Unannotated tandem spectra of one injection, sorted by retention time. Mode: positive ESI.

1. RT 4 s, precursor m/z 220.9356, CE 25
81.0708 (1), 90.9776 (100), 93.0707 (2), 161.0976 (2), 168.9932 (2), 175.1124 (2), 196.9885 (1), 203.1084 (1), 203.1429 (2), 203.1810 (2)

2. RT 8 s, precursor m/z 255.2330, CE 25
81.0708 (82), 83.0866 (65), 85.1021 (40), 93.0710 (62), 95.0863 (85), 97.0656 (75), 109.1023 (55), 110.9216 (46), 121.1016 (77), 123.1174 (42), 125.0979 (42), 135.1178 (93), 149.1329 (45), 163.1479 (50), 219.2119 (87), 237.1483 (49), 237.1863 (100), 255.2313 (51)

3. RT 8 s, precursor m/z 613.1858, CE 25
81.0707 (23), 91.0584 (27), 95.0856 (20), 167.0552 (19), 188.8806 (20), 229.2299 (29), 240.0959 (28), 255.1960 (26), 300.0639 (34), 301.0571 (24), 313.2747 (56), 339.2906 (38), 356.0712 (80), 357.0684 (88), 358.0695 (100), 577.5211 (68), 613.1893 (19)

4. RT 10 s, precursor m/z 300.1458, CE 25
97.1018 (2), 104.0915 (2), 110.9264 (3), 127.0156 (2), 234.9631 (4), 246.2290 (4), 283.1759 (2), 300.1455 (100)

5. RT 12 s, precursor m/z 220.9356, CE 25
90.9775 (100), 95.0868 (1), 150.9819 (1), 156.1613 (1), 175.1136 (1), 175.1492 (2), 179.9044 (1), 203.1091 (2), 203.1811 (2)

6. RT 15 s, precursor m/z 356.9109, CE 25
90.9775 (57), 220.9355 (100), 226.9517 (9), 242.0412 (9), 288.9232 (33), 311.2967 (8)

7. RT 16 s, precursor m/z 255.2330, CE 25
81.0707 (100), 83.0865 (47), 95.0864 (86), 97.0659 (58), 107.0865 (72), 109.1021 (46), 111.0446 (64), 121.1016 (78), 123.1175 (42), 125.0969 (47), 135.1174 (99), 149.1332 (47), 163.1491 (47), 219.1387 (55), 219.2115 (67), 237.1482 (41), 237.1866 (76), 255.2308 (61)

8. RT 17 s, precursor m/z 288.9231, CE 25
90.9775 (100), 168.0427 (1), 220.9353 (51)

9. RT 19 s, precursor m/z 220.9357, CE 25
81.0706 (1), 90.9775 (100), 95.0864 (2), 119.0862 (1), 136.0345 (1), 147.1170 (2), 175.1125 (3), 179.9029 (2), 203.1446 (2), 203.1803 (2)

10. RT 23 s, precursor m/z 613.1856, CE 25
90.1250 (19), 130.1561 (18), 144.8818 (28), 239.0956 (28), 240.0977 (26), 299.0644 (24), 313.2746 (48), 339.2905 (30), 355.0715 (46), 356.0715 (78), 357.0692 (75), 358.0693 (100), 577.5189 (55), 578.4092 (21)

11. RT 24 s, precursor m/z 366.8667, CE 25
90.9777 (100), 110.9275 (12), 220.9349 (30), 288.1567 (13)

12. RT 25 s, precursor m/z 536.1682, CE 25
91.0584 (5), 144.8858 (2), 149.0457 (7), 159.9011 (1), 167.0562 (25), 223.0644 (4), 225.0431 (2), 230.1422 (2), 239.0956 (9), 281.0521 (10), 299.0237 (3), 299.0628 (100), 302.3513 (2), 344.9766 (11), 359.0294 (13), 415.0389 (28), 503.1119 (7), 519.1403 (2)

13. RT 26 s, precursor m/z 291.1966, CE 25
81.0708 (13), 90.9775 (21), 123.0826 (14), 161.0962 (16), 164.9206 (16), 165.0918 (23), 222.9410 (22), 245.1908 (20), 248.9011 (15), 255.1767 (17), 263.2019 (15), 273.1866 (41), 291.1958 (100)

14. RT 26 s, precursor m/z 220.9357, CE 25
81.0707 (2), 90.9776 (100), 93.0707 (2), 110.9176 (2), 112.9303 (2), 119.0510 (1), 119.0861 (2), 133.1019 (2), 141.0670 (1), 161.0965 (2), 179.9031 (2), 185.1336 (2), 203.0714 (2)

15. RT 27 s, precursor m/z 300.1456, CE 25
83.0864 (3), 110.9251 (2), 123.1173 (2), 133.0861 (2), 216.9516 (3), 229.1924 (5), 234.9629 (4), 246.2309 (3), 283.1828 (3), 300.1455 (100)

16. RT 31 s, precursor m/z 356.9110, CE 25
75.9080 (8), 90.9775 (80), 97.8810 (8), 109.1017 (7), 131.9322 (8), 187.7855 (8), 220.9352 (100), 288.9238 (43)

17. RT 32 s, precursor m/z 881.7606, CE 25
97.9704 (4), 168.0289 (1), 273.8780 (1), 577.5230 (8), 580.5435 (2), 599.5032 (9), 603.5385 (3), 608.5744 (2), 625.5193 (6), 865.5100 (1), 881.7585 (100)

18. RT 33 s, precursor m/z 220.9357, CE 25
81.0711 (1), 90.9776 (100), 93.0711 (2), 95.0864 (2), 97.0085 (2), 107.0859 (1), 109.9317 (1), 125.0591 (1), 133.1013 (2), 161.0972 (2), 161.1336 (1), 168.9941 (1), 175.1130 (2), 203.1447 (2), 203.1803 (2)

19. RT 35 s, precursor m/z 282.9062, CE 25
81.0714 (69), 82.0524 (26), 83.0874 (27), 89.0613 (89), 95.0869 (90), 121.1032 (30), 123.1198 (27), 125.0969 (27), 133.0871 (41), 135.1181 (51), 219.1768 (32), 228.0676 (56), 232.9311 (100), 247.1720 (46), 250.9404 (30), 265.1820 (58), 265.2156 (57)

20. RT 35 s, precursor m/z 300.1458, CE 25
81.0702 (2), 106.0659 (3), 112.9599 (2), 123.0805 (2), 216.9522 (3), 246.2298 (2), 264.2444 (2), 300.1455 (100)

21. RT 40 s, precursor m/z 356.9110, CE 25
90.9777 (68), 123.1179 (7), 150.0956 (7), 209.1935 (8), 220.9354 (100), 288.9230 (32)

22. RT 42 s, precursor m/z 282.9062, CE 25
81.0708 (66), 83.0867 (58), 89.0604 (62), 95.0866 (98), 97.1023 (52), 109.1022 (95), 121.1018 (69), 123.1177 (65), 133.0869 (51), 135.1173 (78), 149.1342 (49), 214.2156 (41), 232.9305 (69), 247.1710 (73), 247.2428 (59), 250.9394 (62), 265.1815 (100), 265.2166 (66)

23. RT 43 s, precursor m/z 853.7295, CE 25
88.0873 (4), 97.0702 (5), 110.9234 (4), 230.0798 (7), 491.8863 (5), 505.1384 (5), 551.5037 (10), 579.5338 (13), 580.5389 (19), 597.4880 (5), 672.2198 (5), 682.8825 (4), 853.7288 (100)

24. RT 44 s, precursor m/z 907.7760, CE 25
188.8171 (9), 603.5276 (10), 625.5109 (11), 722.1310 (10), 759.2685 (9), 907.7777 (100)

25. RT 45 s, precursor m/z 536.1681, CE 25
91.0582 (3), 149.0450 (9), 167.0562 (23), 213.1608 (2), 222.9932 (2), 223.0645 (6), 230.1523 (2), 239.0956 (9), 281.0512 (11), 297.0824 (2), 299.0628 (100), 299.0936 (2), 299.7270 (2), 322.0781 (2), 344.9778 (13), 359.0310 (13), 415.0385 (26), 503.1088 (10)

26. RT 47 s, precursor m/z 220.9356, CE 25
81.0710 (1), 90.9776 (100), 95.0864 (2), 97.0080 (2), 133.1013 (2), 147.1179 (2), 159.1682 (1), 161.0970 (2), 161.1323 (1), 168.9917 (1), 175.1132 (3), 203.1432 (1), 203.1801 (2)

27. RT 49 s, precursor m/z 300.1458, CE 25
81.0708 (2), 83.0864 (3), 89.0606 (3), 97.1021 (2), 133.0869 (2), 234.9625 (3), 246.2311 (2), 265.2153 (4), 300.1458 (100)

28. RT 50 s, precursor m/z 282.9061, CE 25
81.0713 (58), 83.0866 (40), 89.0610 (75), 95.0868 (83), 97.1023 (60), 107.0867 (39), 109.1028 (60), 127.1125 (33), 133.0867 (45), 135.1181 (54), 177.1664 (38), 201.2394 (31), 232.9307 (81), 237.1888 (36), 247.1714 (100), 247.2434 (44), 265.1819 (87), 265.2180 (86)

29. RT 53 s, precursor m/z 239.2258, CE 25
81.0711 (2), 89.0606 (5), 95.0866 (3), 102.1286 (100), 109.1021 (2), 119.0865 (1), 123.1173 (2), 133.0870 (1), 133.1016 (1), 137.0967 (1), 221.1184 (2), 221.1558 (2), 221.1914 (1)

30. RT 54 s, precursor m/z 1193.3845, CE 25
527.1597 (6), 689.2134 (100)

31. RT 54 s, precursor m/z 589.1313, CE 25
261.0288 (2), 279.0390 (5), 285.0245 (2), 291.0389 (2), 321.0497 (3), 345.0501 (3), 363.0612 (5), 381.0720 (11), 399.0832 (3), 423.0825 (100), 423.1356 (1), 435.4230 (2), 441.0941 (14), 443.7079 (3), 551.8605 (2)

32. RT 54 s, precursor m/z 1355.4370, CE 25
527.1616 (3), 689.2133 (100), 851.2726 (3)

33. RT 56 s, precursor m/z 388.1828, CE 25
89.0606 (92), 110.9236 (27), 133.0867 (100), 177.1127 (52), 353.1543 (27)

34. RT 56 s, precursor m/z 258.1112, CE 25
86.0974 (3), 104.1078 (100), 125.0006 (5), 184.0742 (6), 258.1112 (34)

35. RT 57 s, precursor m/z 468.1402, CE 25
85.0294 (4), 89.0606 (1), 97.0294 (1), 108.0122 (2), 126.0226 (100), 127.0398 (3), 133.0859 (1), 145.0504 (6), 163.0609 (2), 199.1089 (2), 283.1781 (1), 335.1727 (2), 353.1841 (2), 369.2136 (1), 422.8049 (2), 426.8010 (1), 468.1379 (1)

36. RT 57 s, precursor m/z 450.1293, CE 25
108.0125 (2), 126.0226 (100), 331.1018 (1)

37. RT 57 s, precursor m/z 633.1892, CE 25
159.0284 (70), 291.0710 (100), 365.1068 (28)

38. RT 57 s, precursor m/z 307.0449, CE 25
117.0593 (2), 155.0276 (2), 168.0380 (2), 175.0026 (65), 307.0446 (100)

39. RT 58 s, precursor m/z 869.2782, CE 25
201.9346 (3), 347.0960 (1), 365.1067 (2), 527.1602 (100)

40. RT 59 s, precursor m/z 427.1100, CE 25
81.0717 (2), 84.9121 (42), 104.1078 (10), 120.1540 (2), 136.0628 (2), 140.0695 (2), 144.0662 (2), 159.0285 (100), 221.0199 (11), 243.0193 (4), 261.0296 (4), 279.0407 (12), 280.0929 (30), 291.0711 (65), 297.0504 (3), 307.0345 (7), 321.0496 (7), 367.0543 (2)

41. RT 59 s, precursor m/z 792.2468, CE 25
85.0293 (12), 97.0291 (2), 108.0125 (2), 126.0227 (100), 127.0394 (7), 145.0501 (23), 163.0604 (11), 233.9147 (1), 288.0758 (7), 289.0927 (1), 325.1136 (13), 341.8914 (1), 450.1276 (4), 613.7101 (1)

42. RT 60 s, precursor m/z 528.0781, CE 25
132.0349 (4), 132.0474 (2), 185.9606 (100), 347.0955 (4), 348.0994 (9), 365.1068 (4), 366.1107 (9), 468.1433 (2), 510.1548 (2)

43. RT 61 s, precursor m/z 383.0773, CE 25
81.0705 (9), 258.9114 (6), 383.0793 (100)

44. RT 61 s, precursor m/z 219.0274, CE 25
77.0261 (13), 85.0293 (28), 86.0328 (20), 102.0922 (33), 121.1021 (12), 130.0506 (19), 134.1309 (11), 135.1174 (19), 155.0854 (13), 173.0970 (15), 177.1635 (13), 201.1646 (20), 202.0882 (15), 203.1442 (28), 219.0275 (100)

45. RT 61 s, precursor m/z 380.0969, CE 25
104.1076 (5), 217.8013 (5), 260.0533 (5), 321.0131 (6), 380.0938 (100)

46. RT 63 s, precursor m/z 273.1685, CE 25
156.0429 (7), 273.1680 (100)

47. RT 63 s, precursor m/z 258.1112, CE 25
86.0974 (3), 104.1079 (100), 125.0006 (5), 184.0742 (6), 258.1115 (37)

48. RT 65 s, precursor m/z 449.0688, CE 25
78.9563 (6), 120.9672 (9), 162.9773 (30), 201.9336 (14), 204.9894 (9), 222.9986 (11), 236.9927 (6), 283.0199 (100), 296.0683 (13), 329.0185 (13), 365.1077 (44), 381.0808 (79)

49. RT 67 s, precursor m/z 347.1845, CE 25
150.9782 (2), 166.9516 (13), 214.9590 (2), 261.7401 (2), 331.1908 (2), 347.1844 (100)

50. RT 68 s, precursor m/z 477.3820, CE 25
102.1286 (100), 135.0038 (1)

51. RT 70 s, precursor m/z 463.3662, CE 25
88.1130 (100), 376.2619 (1), 463.3651 (2)

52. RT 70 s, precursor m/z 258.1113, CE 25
86.0973 (3), 104.1079 (100), 125.0006 (4), 184.0741 (6), 258.1120 (38)

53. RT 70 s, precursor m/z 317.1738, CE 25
144.8841 (3), 164.0780 (3), 169.9873 (6), 185.9605 (7), 317.1745 (100)

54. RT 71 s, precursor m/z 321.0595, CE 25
88.9880 (12), 122.9252 (59), 166.9518 (14), 168.9493 (13), 219.1752 (33), 228.1164 (21), 303.2345 (12), 321.0604 (100)

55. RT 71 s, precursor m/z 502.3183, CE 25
88.1130 (100), 109.1024 (2), 157.0400 (1), 168.1859 (1), 185.9627 (1), 229.1449 (5), 233.8348 (2), 313.2742 (8), 467.3778 (10)

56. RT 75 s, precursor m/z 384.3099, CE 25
95.0857 (1), 96.0737 (1), 96.0803 (1), 133.0105 (1), 185.9600 (1), 252.0730 (1), 384.3071 (100)

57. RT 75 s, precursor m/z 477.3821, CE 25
102.1286 (100), 135.0038 (1)

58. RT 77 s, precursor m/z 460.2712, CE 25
91.0552 (2), 107.0864 (1), 111.0446 (1), 119.0863 (100), 129.0551 (3), 133.0653 (2), 135.0811 (24), 147.0655 (3), 227.1043 (1), 281.1398 (6), 415.2131 (10)

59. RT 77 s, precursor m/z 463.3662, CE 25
88.1130 (100), 360.0307 (1), 376.2621 (1), 463.3695 (3)

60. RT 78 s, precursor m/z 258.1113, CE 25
86.0974 (3), 104.1078 (100), 125.0009 (5), 184.0738 (6), 258.1130 (38)

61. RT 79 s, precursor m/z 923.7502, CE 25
112.8965 (30), 201.9362 (33), 229.2229 (27), 700.8250 (23), 923.7436 (100)

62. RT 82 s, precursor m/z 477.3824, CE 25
102.1286 (100), 135.0034 (2), 227.2433 (2)

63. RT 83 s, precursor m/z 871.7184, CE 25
196.9931 (20), 235.9936 (19), 249.2052 (18), 265.9803 (18), 342.2841 (19), 483.2844 (20), 819.5966 (22), 871.7178 (100)

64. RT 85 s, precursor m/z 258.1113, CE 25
86.0973 (4), 104.1078 (100), 125.0007 (4), 184.0740 (6), 258.1133 (34)

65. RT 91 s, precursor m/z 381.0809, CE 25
200.1566 (17), 227.0948 (52), 259.9944 (16), 260.1354 (16), 296.2769 (16), 340.2406 (19), 381.0833 (100)

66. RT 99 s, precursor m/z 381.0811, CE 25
102.1279 (28), 144.8814 (29), 170.1526 (26), 178.8379 (26), 230.7759 (32), 293.1432 (25), 381.0830 (100)

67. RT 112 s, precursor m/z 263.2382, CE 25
81.0707 (23), 95.0863 (24), 109.1021 (19), 119.0862 (12), 121.1019 (16), 123.1174 (13), 133.1019 (16), 135.1176 (12), 137.1336 (8), 147.1174 (10), 149.1338 (10), 161.1333 (14), 163.1490 (9), 165.1644 (10), 175.1490 (9), 227.0419 (13), 245.2277 (56), 263.2372 (100)

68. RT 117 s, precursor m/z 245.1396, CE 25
81.0709 (11), 83.0866 (17), 91.0551 (9), 97.1021 (42), 107.0866 (13), 113.9643 (26), 121.1020 (12), 125.0967 (71), 133.1019 (20), 135.1178 (11), 147.1175 (14), 149.1339 (9), 161.1331 (18), 163.1484 (10), 171.1034 (14), 189.1131 (76), 227.1288 (14), 245.1379 (100)

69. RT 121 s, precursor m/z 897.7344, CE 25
80.9841 (13), 104.1077 (98), 177.9563 (13), 183.8925 (15), 229.2464 (18), 272.7044 (14), 459.2474 (15), 897.7302 (100)

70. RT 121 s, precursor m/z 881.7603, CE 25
97.9705 (3), 104.1080 (9), 110.9153 (1), 139.1686 (1), 169.8411 (1), 184.0741 (1), 369.4460 (1), 463.7896 (1), 522.5148 (2), 577.5227 (6), 580.5366 (2), 599.5026 (9), 603.5355 (3), 611.3400 (2), 616.7350 (1), 625.5229 (7), 719.4717 (1), 881.7586 (100)

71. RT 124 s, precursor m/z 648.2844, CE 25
104.1077 (45), 184.0739 (100), 203.0086 (17), 262.0825 (22), 275.0055 (6), 371.4244 (6), 499.1774 (35), 534.2822 (8), 545.1716 (13), 550.2571 (8), 602.2768 (26)

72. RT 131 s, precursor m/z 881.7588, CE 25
97.9705 (4), 104.1079 (8), 156.8111 (2), 168.0289 (1), 198.1431 (1), 459.2499 (2), 506.5072 (1), 507.4815 (2), 577.5222 (6), 580.5417 (4), 599.5015 (8), 603.5403 (4), 625.5207 (6), 659.7520 (1), 721.7299 (2), 779.2039 (1), 812.7552 (2), 881.7589 (100)

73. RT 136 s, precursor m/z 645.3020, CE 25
214.9891 (1), 234.9966 (1), 286.9913 (41), 305.0013 (2), 465.2373 (100), 483.2502 (1), 645.3010 (36)

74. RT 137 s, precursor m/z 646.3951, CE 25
142.0985 (2), 155.0115 (9), 173.0195 (3), 184.0740 (17), 229.2631 (3), 286.9917 (36), 287.9961 (10), 325.3963 (3), 329.0494 (2), 341.3064 (100), 341.3540 (3), 421.2729 (3), 465.2376 (27), 466.2410 (88), 466.3173 (3), 559.4442 (3), 565.3152 (7), 583.3284 (4)

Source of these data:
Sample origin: Mus musculus
Mass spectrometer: Thermo Q Exactive Plus Orbitrap
Study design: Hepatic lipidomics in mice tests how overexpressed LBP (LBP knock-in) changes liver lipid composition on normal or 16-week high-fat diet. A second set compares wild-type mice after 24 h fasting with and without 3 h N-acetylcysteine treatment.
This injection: time: 16 weeks; material: liver; genotype: LBP overexpression knock-in (LBP KI/KI); treatment: normal diet; method: positive mode, reversed phase C18
Data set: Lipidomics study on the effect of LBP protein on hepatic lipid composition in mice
